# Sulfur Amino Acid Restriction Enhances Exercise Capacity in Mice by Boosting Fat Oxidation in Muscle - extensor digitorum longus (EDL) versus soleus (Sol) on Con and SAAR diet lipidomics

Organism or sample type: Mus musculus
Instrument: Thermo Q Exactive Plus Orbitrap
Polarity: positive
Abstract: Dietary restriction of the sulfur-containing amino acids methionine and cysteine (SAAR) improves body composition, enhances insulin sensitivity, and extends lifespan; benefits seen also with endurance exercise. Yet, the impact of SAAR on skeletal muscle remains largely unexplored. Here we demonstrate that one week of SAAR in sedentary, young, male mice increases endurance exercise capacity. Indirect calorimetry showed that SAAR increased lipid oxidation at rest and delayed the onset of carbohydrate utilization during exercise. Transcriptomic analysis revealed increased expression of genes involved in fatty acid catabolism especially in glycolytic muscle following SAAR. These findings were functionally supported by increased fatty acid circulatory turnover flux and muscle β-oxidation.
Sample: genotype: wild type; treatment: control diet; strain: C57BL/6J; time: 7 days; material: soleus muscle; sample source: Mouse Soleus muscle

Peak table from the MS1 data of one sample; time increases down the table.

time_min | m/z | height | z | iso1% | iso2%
16.62 | 537.878 | 2.0e6 | - | - | -
16.62 | 722.629 | 1.7e6 | 1 | 52 | -
16.62 | 597.936 | 1.6e6 | - | - | -
16.62 | 734.628 | 1.5e6 | 1 | 49 | -
16.62 | 680.582 | 8.9e5 | 1 | 42 | -
16.62 | 708.612 | 8.4e5 | 1 | 44 | -
16.62 | 736.646 | 5.0e5 | 1 | 49 | -
16.62 | 580.545 | 4.8e5 | 1 | 39 | -
16.62 | 361.273 | 2.8e5 | - | - | -
16.64 | 667.526 | 2.0e6 | 1 | 46 | -
16.64 | 702.567 | 1.9e6 | 1 | 53 | -
16.64 | 947.910 | 1.5e6 | 1 | 63 | 22
16.64 | 341.304 | 1.4e6 | 1 | 23 | -
16.64 | 645.545 | 8.2e5 | 1 | 56 | -
16.64 | 657.506 | 7.9e5 | 1 | 58 | -
16.64 | 744.649 | 6.4e5 | 1 | 59 | -
16.64 | 690.603 | 4.9e5 | 1 | 45 | -
16.64 | 868.723 | 3.9e5 | 1 | 56 | -
16.64 | 337.273 | 3.3e5 | - | - | -
16.67 | 712.586 | 5.5e5 | - | - | -
16.67 | 595.650 | 5.1e5 | 1 | 42 | -
16.67 | 567.477 | 3.6e5 | - | - | -
16.69 | 790.654 | 2.2e6 | 1 | 53 | 16
16.69 | 794.685 | 1.0e6 | 1 | 57 | -
16.69 | 726.566 | 5.5e5 | 1 | 47 | -
16.69 | 462.430 | 3.2e5 | - | - | -
16.69 | 726.623 | 2.9e5 | - | - | -
16.69 | 819.720 | 2.6e5 | - | - | -
16.71 | 809.584 | 8.8e5 | 1 | 43 | -
16.71 | 719.515 | 8.8e5 | 1 | 50 | -
16.71 | 896.688 | 8.7e5 | 1 | 56 | -
16.71 | 964.780 | 7.3e5 | 1 | 63 | -
16.71 | 831.710 | 7.1e5 | - | - | -
16.71 | 986.765 | 5.4e5 | 1 | 56 | -
16.71 | 772.273 | 5.1e5 | 1 | 60 | -
16.71 | 910.704 | 5.0e5 | 1 | 60 | -
16.71 | 898.711 | 3.0e5 | - | - | -
16.71 | 571.354 | 2.6e5 | - | - | -
16.74 | 944.754 | 1.7e6 | 1 | 67 | -
16.74 | 806.620 | 1.1e6 | 1 | 50 | -
16.74 | 820.636 | 7.1e5 | 1 | 54 | -
16.74 | 626.571 | 6.7e5 | 1 | 38 | -
16.74 | 984.906 | 4.2e5 | 1 | 73 | -
16.74 | 776.784 | 3.3e5 | 1 | 54 | -
16.74 | 508.517 | 2.6e5 | - | - | -
16.74 | 826.610 | 2.5e5 | - | - | -
16.76 | 688.587 | 2.1e6 | 1 | 43 | -
16.76 | 634.613 | 1.1e6 | 1 | 40 | -
16.76 | 910.734 | 4.4e5 | - | - | -
16.76 | 616.602 | 3.0e5 | - | - | -
16.76 | 441.224 | 2.5e5 | - | - | -
16.78 | 640.551 | 9.3e5 | 1 | 45 | -
16.78 | 934.734 | 8.4e5 | 1 | 67 | -
16.78 | 752.639 | 6.5e5 | 1 | 40 | -
16.78 | 851.696 | 2.7e5 | - | - | -
16.81 | 748.644 | 2.4e6 | 1 | 49 | 10
16.81 | 760.644 | 1.0e6 | 1 | 53 | -
16.81 | 842.707 | 7.3e5 | 1 | 54 | -
16.81 | 706.597 | 6.9e5 | - | - | -
16.81 | 683.521 | 6.8e5 | 1 | 40 | -
16.81 | 762.661 | 5.6e5 | 1 | 57 | -
16.81 | 468.111 | 5.2e5 | - | - | -
16.81 | 802.631 | 4.2e5 | 1 | 54 | -
16.81 | 642.509 | 3.6e5 | - | - | -
16.81 | 689.201 | 3.2e5 | - | - | -
16.81 | 734.810 | 2.9e5 | - | - | -
16.81 | 470.108 | 2.6e5 | - | - | -
16.81 | 610.613 | 2.6e5 | - | - | -
16.81 | 864.690 | 2.5e5 | 1 | 74 | -
16.83 | 874.712 | 2.5e6 | 1 | 58 | -
16.83 | 828.649 | 1.9e6 | 1 | 62 | 18
16.83 | 479.280 | 1.8e6 | 1 | 33 | -
16.83 | 824.697 | 1.4e6 | 1 | 54 | -
16.85 | 706.742 | 7.3e5 | 1 | 60 | -
16.85 | 929.763 | 6.6e5 | - | - | -
16.85 | 529.461 | 6.1e5 | 1 | 38 | -
16.85 | 540.535 | 3.4e5 | - | - | -
16.85 | 669.543 | 2.8e5 | - | - | -
16.88 | 740.639 | 1.2e6 | 1 | 52 | -
16.88 | 714.686 | 7.0e5 | 1 | 51 | -
16.88 | 784.763 | 6.3e5 | 1 | 59 | -
16.88 | 798.780 | 4.5e5 | 1 | 47 | -
16.88 | 836.696 | 4.5e5 | 1 | 58 | -
16.88 | 697.660 | 4.0e5 | 1 | 64 | -
16.88 | 925.709 | 3.8e5 | 1 | 68 | -
16.88 | 652.587 | 3.4e5 | - | - | -
16.88 | 918.694 | 3.2e5 | - | - | -
16.90 | 960.749 | 1.1e6 | 1 | 65 | -
16.90 | 778.655 | 7.6e5 | 1 | 50 | -
16.90 | 255.210 | 6.5e5 | - | - | -
16.90 | 815.716 | 4.0e5 | 1 | 57 | -
16.90 | 739.412 | 3.5e5 | - | - | -
16.90 | 555.534 | 3.2e5 | - | - | -
16.90 | 816.670 | 3.0e5 | - | - | -
16.92 | 870.694 | 1.7e6 | 1 | 52 | 21
16.92 | 709.717 | 7.4e5 | 1 | 50 | -
16.92 | 644.595 | 6.5e5 | 1 | 47 | -
16.92 | 723.733 | 3.1e5 | - | - | -
16.95 | 721.717 | 5.2e5 | 1 | 45 | -
16.95 | 619.527 | 5.1e5 | 1 | 43 | -
16.95 | 784.666 | 3.2e5 | - | - | -
16.97 | 666.566 | 1.9e6 | 1 | 42 | -
16.97 | 735.733 | 1.3e6 | 1 | 43 | -
16.97 | 670.610 | 1.2e6 | 1 | 44 | -
16.97 | 313.273 | 8.5e5 | 1 | 20 | -
16.97 | 937.752 | 7.2e5 | - | - | -
16.97 | 804.669 | 5.3e5 | 1 | 47 | -
16.97 | 264.268 | 5.2e5 | - | - | -
16.97 | 855.668 | 4.6e5 | 1 | 45 | -
16.97 | 690.566 | 4.6e5 | 1 | 45 | -
16.97 | 747.733 | 4.2e5 | 1 | 57 | -
16.97 | 633.506 | 2.9e5 | - | - | -
16.99 | 548.503 | 1.6e6 | 1 | 46 | -
16.99 | 698.629 | 9.5e5 | 1 | 49 | -
16.99 | 808.702 | 6.9e5 | - | - | -
16.99 | 535.544 | 6.8e5 | 1 | 41 | -
16.99 | 858.694 | 6.0e5 | 1 | 70 | -
16.99 | 749.749 | 4.9e5 | 1 | 55 | -
16.99 | 552.571 | 4.6e5 | 1 | 47 | -
16.99 | 988.780 | 3.2e5 | - | - | -
16.99 | 862.713 | 3.0e5 | 1 | 61 | -
17.02 | 581.550 | 6.7e5 | 1 | 49 | -
17.02 | 709.536 | 3.9e5 | - | - | -
17.02 | 732.613 | 3.5e5 | - | - | -
17.02 | 905.683 | 2.8e5 | - | - | -
17.02 | 563.539 | 2.6e5 | - | - | -
17.02 | 951.725 | 2.5e5 | 1 | 71 | -
17.04 | 774.660 | 1.0e6 | 1 | 58 | -
17.04 | 786.659 | 5.6e5 | 1 | 76 | -
17.06 | 763.468 | 5.4e5 | 1 | 43 | -
17.06 | 339.289 | 4.0e5 | - | - | -
17.06 | 645.543 | 3.9e5 | - | - | -
17.09 | 980.277 | 1.5e6 | - | - | -
17.09 | 658.596 | 8.8e5 | - | - | -
17.09 | 946.803 | 4.5e5 | 1 | 74 | -
17.09 | 859.721 | 2.6e5 | - | - | -
17.11 | 692.582 | 2.5e6 | 1 | 46 | 11
17.11 | 710.628 | 1.8e6 | 1 | 48 | -
17.11 | 682.598 | 1.7e6 | - | - | -
17.11 | 738.661 | 1.7e6 | 1 | 53 | 11
17.11 | 659.521 | 1.6e6 | 1 | 43 | -
17.11 | 981.278 | 1.5e6 | 1 | 82 | 50
17.11 | 881.683 | 1.2e6 | 1 | 62 | 19
17.11 | 843.730 | 9.2e5 | 1 | 59 | -
17.11 | 381.299 | 9.2e5 | 1 | 26 | -
17.11 | 690.602 | 8.4e5 | 1 | 48 | -
17.11 | 549.487 | 7.9e5 | 1 | 41 | -
17.11 | 383.315 | 6.6e5 | - | - | -
17.11 | 605.550 | 6.2e5 | 1 | 49 | -
17.11 | 566.586 | 5.3e5 | - | - | -
17.11 | 695.592 | 4.7e5 | - | - | -
17.11 | 726.624 | 4.4e5 | 1 | 49 | -
17.11 | 888.728 | 3.9e5 | 1 | 56 | -
17.11 | 856.722 | 3.7e5 | 1 | 60 | -
17.11 | 719.592 | 3.6e5 | - | - | -
17.11 | 614.493 | 3.4e5 | - | - | -
17.11 | 846.292 | 3.3e5 | - | - | -
17.11 | 830.684 | 3.1e5 | - | - | -
17.13 | 501.430 | 1.3e6 | 1 | 35 | -
17.13 | 549.560 | 6.6e5 | 1 | 36 | -
17.13 | 624.628 | 4.2e5 | 1 | 49 | -
17.13 | 668.654 | 3.9e5 | 1 | 49 | -
17.13 | 696.613 | 3.6e5 | - | - | -
17.13 | 847.292 | 3.0e5 | - | - | -
17.13 | 670.576 | 2.5e5 | - | - | -
17.16 | 666.603 | 1.6e6 | - | - | -
17.16 | 592.509 | 2.8e5 | - | - | -
17.18 | 896.754 | 1.7e6 | 1 | 52 | 16
17.18 | 655.483 | 5.8e5 | 1 | 45 | -
17.18 | 931.699 | 3.4e5 | 1 | 61 | -
17.18 | 780.670 | 2.6e5 | - | - | -
17.20 | 962.765 | 1.0e6 | 1 | 70 | -
17.20 | 758.382 | 9.9e5 | 1 | 38 | -
17.20 | 826.713 | 7.5e5 | - | - | -
17.20 | 586.461 | 6.9e5 | 1 | 50 | -
17.20 | 846.694 | 6.1e5 | 1 | 58 | -
17.20 | 672.592 | 3.0e5 | - | - | -
17.23 | 618.617 | 2.3e6 | 1 | 47 | -
17.23 | 835.505 | 8.2e5 | 1 | 46 | -
17.23 | 600.477 | 6.9e5 | 1 | 52 | -
17.23 | 723.732 | 4.8e5 | 1 | 40 | -
17.23 | 409.330 | 3.8e5 | - | - | -
17.23 | 658.610 | 3.5e5 | - | - | -
17.23 | 547.345 | 3.3e5 | - | - | -
17.23 | 818.686 | 3.3e5 | - | - | -
17.23 | 747.468 | 2.8e5 | - | - | -
17.25 | 995.911 | 2.9e5 | 1 | 57 | -
17.25 | 856.701 | 2.6e5 | - | - | -
17.25 | 737.748 | 2.6e5 | - | - | -
17.27 | 864.728 | 5.2e5 | 1 | 64 | -
17.27 | 662.644 | 2.8e5 | - | - | -
17.30 | 718.597 | 2.1e6 | 1 | 51 | -
17.30 | 708.613 | 1.9e6 | 1 | 47 | -
17.30 | 685.537 | 1.9e6 | 1 | 46 | -
17.30 | 907.699 | 1.4e6 | 1 | 60 | -
17.30 | 575.503 | 8.0e5 | 1 | 43 | -
17.30 | 642.566 | 8.0e5 | 1 | 49 | -
17.30 | 754.596 | 6.4e5 | 1 | 55 | -
17.30 | 721.608 | 5.1e5 | 1 | 55 | -
17.30 | 752.640 | 5.1e5 | 1 | 43 | -
17.30 | 838.745 | 4.1e5 | - | - | -
17.30 | 818.831 | 3.3e5 | - | - | -
17.30 | 667.661 | 3.2e5 | - | - | -
17.30 | 732.614 | 2.9e5 | - | - | -
17.32 | 536.576 | 1.6e6 | 1 | 37 | -
17.32 | 924.722 | 1.2e6 | 1 | 65 | -
17.32 | 407.315 | 7.2e5 | - | - | -
17.32 | 938.735 | 6.1e5 | 1 | 86 | -
17.32 | 745.608 | 5.1e5 | 1 | 43 | -
17.32 | 854.641 | 4.7e5 | 1 | 66 | -
17.32 | 806.686 | 4.2e5 | 1 | 56 | -
17.32 | 571.354 | 3.9e5 | - | - | -
17.32 | 722.628 | 3.8e5 | - | - | -
17.32 | 623.680 | 3.7e5 | - | - | -
17.32 | 766.681 | 3.0e5 | - | - | -
17.32 | 910.703 | 2.6e5 | - | - | -
17.34 | 837.614 | 1.5e6 | 1 | 58 | 16
17.37 | 857.683 | 4.4e5 | 1 | 65 | -
17.37 | 851.615 | 2.9e5 | - | - | -
17.39 | 730.597 | 1.5e6 | 1 | 52 | -
17.39 | 950.743 | 7.7e5 | 1 | 73 | -
17.39 | 938.764 | 7.7e5 | 1 | 89 | -
17.39 | 922.804 | 3.3e5 | - | - | -
17.41 | 890.744 | 1.4e6 | 1 | 60 | -
17.41 | 984.822 | 1.0e6 | 1 | 55 | -
17.41 | 830.663 | 8.9e5 | 1 | 51 | -
17.41 | 711.552 | 7.3e5 | 1 | 44 | -
17.41 | 972.821 | 6.8e5 | 1 | 69 | -
17.41 | 771.623 | 3.9e5 | - | - | -
17.41 | 882.718 | 3.9e5 | 1 | 60 | -
17.41 | 598.540 | 2.7e5 | - | - | -
17.41 | 642.306 | 2.5e5 | - | - | -
17.44 | 788.675 | 2.1e6 | 1 | 58 | -
17.44 | 790.691 | 1.6e6 | 1 | 57 | -
17.44 | 734.629 | 1.3e6 | 1 | 50 | -
17.44 | 810.717 | 1.2e6 | 1 | 56 | -
17.44 | 956.790 | 1.1e6 | 1 | 64 | -
17.44 | 574.461 | 8.2e5 | 1 | 34 | -
17.44 | 490.461 | 5.3e5 | - | - | -
17.44 | 778.655 | 4.6e5 | 1 | 55 | -
17.44 | 747.624 | 3.4e5 | - | - | -
17.44 | 565.602 | 3.0e5 | - | - | -
17.46 | 933.714 | 1.4e6 | 1 | 62 | -
17.46 | 832.701 | 8.3e5 | 1 | 58 | -
17.46 | 860.677 | 8.2e5 | 1 | 66 | 30
17.46 | 908.778 | 5.9e5 | - | - | -
17.46 | 998.837 | 5.6e5 | 1 | 49 | -
17.46 | 920.310 | 4.3e5 | - | - | -
17.46 | 849.672 | 2.7e5 | - | - | -
17.48 | 948.821 | 1.9e6 | 1 | 66 | -
17.48 | 934.800 | 1.1e6 | 1 | 61 | -
17.48 | 843.707 | 8.8e5 | - | - | -
17.48 | 964.780 | 8.0e5 | 1 | 71 | 26
17.48 | 748.790 | 6.5e5 | 1 | 48 | -
17.48 | 976.759 | 5.6e5 | 1 | 62 | -
17.48 | 283.262 | 2.9e5 | - | - | -
17.48 | 943.772 | 2.7e5 | - | - | -
17.51 | 960.821 | 2.5e6 | 1 | 68 | -
17.51 | 883.699 | 1.6e6 | 1 | 65 | 21
17.51 | 429.372 | 7.8e5 | - | - | -
17.51 | 767.442 | 3.3e5 | - | - | -
17.51 | 264.268 | 3.2e5 | - | - | -
17.51 | 568.566 | 2.7e5 | - | - | -
17.51 | 906.811 | 2.6e5 | - | - | -
17.53 | 737.748 | 1.3e6 | 1 | 51 | -
17.53 | 916.759 | 1.3e6 | 1 | 62 | -
17.53 | 590.493 | 1.0e6 | - | - | -
17.53 | 751.764 | 5.9e5 | - | - | -
17.53 | 672.626 | 5.2e5 | - | - | -
17.53 | 556.529 | 4.8e5 | - | - | -
17.53 | 964.908 | 3.6e5 | - | - | -
17.53 | 501.430 | 3.4e5 | - | - | -
17.53 | 795.627 | 3.0e5 | - | - | -
17.53 | 898.727 | 2.6e5 | - | - | -
17.55 | 623.368 | 1.6e6 | 1 | 43 | -
17.55 | 780.550 | 1.0e6 | 1 | 51 | -
17.55 | 587.465 | 2.9e5 | - | - | -
17.58 | 778.534 | 2.2e6 | 1 | 57 | -
17.58 | 752.519 | 1.9e6 | 1 | 54 | -
17.58 | 724.488 | 1.7e6 | 1 | 52 | -
17.58 | 827.712 | 1.0e6 | 1 | 56 | -
17.58 | 684.612 | 1.0e6 | - | - | -
17.58 | 802.691 | 9.4e5 | 1 | 57 | -
17.58 | 563.575 | 5.1e5 | - | - | -
17.58 | 737.483 | 4.3e5 | - | - | -
17.58 | 841.690 | 4.2e5 | - | - | -
17.58 | 816.703 | 3.9e5 | - | - | -
17.58 | 511.242 | 3.5e5 | - | - | -
17.58 | 969.786 | 3.3e5 | - | - | -
17.58 | 794.685 | 3.3e5 | - | - | -
17.58 | 634.650 | 3.3e5 | - | - | -
17.58 | 343.054 | 3.1e5 | - | - | -
17.60 | 531.407 | 2.4e6 | - | - | -
17.60 | 607.565 | 2.2e6 | 1 | 42 | -
17.60 | 858.717 | 1.9e6 | 1 | 60 | -
17.60 | 740.676 | 1.9e6 | 1 | 53 | -
17.60 | 712.644 | 1.7e6 | - | - | -
17.60 | 812.732 | 6.9e5 | 1 | 71 | -
17.60 | 908.733 | 6.6e5 | 1 | 50 | -
17.60 | 464.373 | 6.1e5 | - | - | -
17.60 | 591.496 | 5.8e5 | - | - | -
17.60 | 580.602 | 5.4e5 | 1 | 37 | -
17.60 | 661.537 | 5.0e5 | - | - | -
17.60 | 341.304 | 4.4e5 | - | - | -
17.60 | 842.693 | 3.7e5 | - | - | -
17.60 | 728.640 | 3.5e5 | - | - | -
17.60 | 599.503 | 2.6e5 | - | - | -
17.62 | 869.722 | 1.4e6 | 1 | 60 | -
17.62 | 383.315 | 1.2e6 | 1 | 21 | -
17.62 | 824.654 | 7.8e5 | 1 | 70 | -
17.62 | 866.744 | 7.0e5 | 1 | 71 | -
17.62 | 945.787 | 5.5e5 | - | - | -
17.62 | 744.612 | 4.1e5 | - | - | -
17.62 | 739.702 | 3.9e5 | - | - | -
17.62 | 976.816 | 3.8e5 | 1 | 77 | -
17.62 | 925.688 | 3.7e5 | 1 | 69 | -
17.62 | 564.579 | 3.3e5 | - | - | -
17.62 | 947.811 | 3.0e5 | - | - | -
17.62 | 990.858 | 2.8e5 | - | - | -
17.62 | 552.506 | 2.8e5 | - | - | -
17.62 | 272.245 | 2.7e5 | - | - | -
17.65 | 986.837 | 2.2e6 | 1 | 68 | -
17.65 | 791.498 | 4.4e5 | - | - | -
17.65 | 933.830 | 2.8e5 | - | - | -
17.65 | 609.582 | 2.7e5 | - | - | -
17.67 | 834.717 | 2.1e6 | - | - | -
17.67 | 549.487 | 1.1e6 | 1 | 42 | -
17.67 | 818.734 | 9.2e5 | 1 | 54 | -
17.67 | 876.764 | 5.4e5 | 1 | 60 | -
17.69 | 710.628 | 2.4e6 | 1 | 56 | -
17.69 | 952.759 | 1.9e6 | 1 | 68 | -
17.69 | 687.552 | 1.2e6 | 1 | 41 | -
17.69 | 867.706 | 7.4e5 | 1 | 54 | -
17.69 | 724.644 | 5.6e5 | - | - | -
17.69 | 747.624 | 5.6e5 | - | - | -
17.71 | 892.759 | 2.0e6 | 1 | 62 | -
17.71 | 756.612 | 1.9e6 | 1 | 57 | -
17.71 | 409.330 | 1.5e6 | 1 | 25 | -
17.71 | 577.518 | 9.2e5 | 1 | 43 | -
17.71 | 754.655 | 7.7e5 | 1 | 64 | -
17.71 | 723.623 | 7.4e5 | 1 | 51 | -
17.71 | 821.722 | 5.9e5 | - | - | -
17.71 | 955.814 | 4.0e5 | - | - | -
17.71 | 908.825 | 4.0e5 | - | - | -
17.71 | 809.705 | 3.9e5 | - | - | -
17.71 | 770.628 | 3.6e5 | 1 | 64 | -
17.71 | 972.823 | 3.0e5 | - | - | -
17.74 | 958.806 | 2.1e6 | 1 | 52 | -
17.74 | 896.741 | 9.1e5 | - | - | -
17.74 | 288.289 | 5.9e5 | - | - | -
17.74 | 652.659 | 4.7e5 | - | - | -
17.74 | 850.748 | 4.6e5 | - | - | -
17.74 | 664.696 | 4.0e5 | 1 | 60 | -
17.74 | 547.472 | 3.6e5 | - | - | -
17.76 | 793.610 | 4.3e5 | - | - | -
17.76 | 971.802 | 4.0e5 | - | - | -
17.76 | 951.703 | 3.8e5 | 1 | 60 | -
17.76 | 437.362 | 3.0e5 | - | - | -
17.76 | 537.915 | 2.8e5 | - | - | -
17.76 | 969.831 | 2.8e5 | - | - | -
17.78 | 529.461 | 1.3e6 | 1 | 45 | -
17.78 | 852.728 | 9.2e5 | - | - | -
17.78 | 594.618 | 5.6e5 | 1 | 46 | -
17.78 | 954.810 | 5.1e5 | - | - | -
17.78 | 577.591 | 4.7e5 | 1 | 55 | -
17.78 | 792.604 | 3.8e5 | - | - | -
17.81 | 736.644 | 1.7e6 | 1 | 55 | -
17.81 | 814.669 | 1.2e6 | 1 | 55 | -
17.81 | 835.720 | 1.1e6 | - | - | -
17.81 | 664.659 | 8.4e5 | - | - | -
17.81 | 979.778 | 7.3e5 | - | - | -
17.81 | 786.413 | 5.1e5 | - | - | -
17.81 | 780.671 | 5.0e5 | 1 | 51 | -
17.81 | 902.779 | 4.3e5 | - | - | -
17.81 | 810.493 | 4.0e5 | - | - | -
17.81 | 749.546 | 3.3e5 | - | - | -
17.81 | 951.802 | 3.1e5 | - | - | -
17.81 | 826.670 | 2.9e5 | - | - | -
17.83 | 713.567 | 1.3e6 | 1 | 45 | -
17.83 | 575.503 | 1.1e6 | 1 | 44 | -
17.83 | 863.537 | 7.8e5 | 1 | 48 | -
17.83 | 893.721 | 7.6e5 | 1 | 75 | -
17.83 | 847.738 | 6.4e5 | 1 | 62 | -
17.83 | 699.602 | 5.4e5 | - | - | -
17.83 | 300.231 | 5.2e5 | - | - | -
17.83 | 749.639 | 4.4e5 | - | - | -
17.83 | 782.628 | 4.2e5 | - | - | -
17.83 | 435.346 | 3.9e5 | - | - | -
17.83 | 750.659 | 3.9e5 | - | - | -
17.83 | 860.879 | 2.9e5 | - | - | -
17.83 | 779.593 | 2.7e5 | - | - | -
17.83 | 820.739 | 2.5e5 | - | - | -
17.85 | 670.597 | 2.4e6 | 1 | 39 | 10
17.85 | 918.775 | 2.2e6 | 1 | 64 | -
17.85 | 532.411 | 8.2e5 | - | - | -
17.85 | 786.651 | 7.2e5 | 1 | 58 | -
17.85 | 699.547 | 7.2e5 | 1 | 47 | -
17.85 | 964.849 | 5.1e5 | 1 | 61 | -
17.85 | 800.669 | 4.6e5 | - | - | -
17.85 | 934.841 | 4.2e5 | 1 | 92 | -
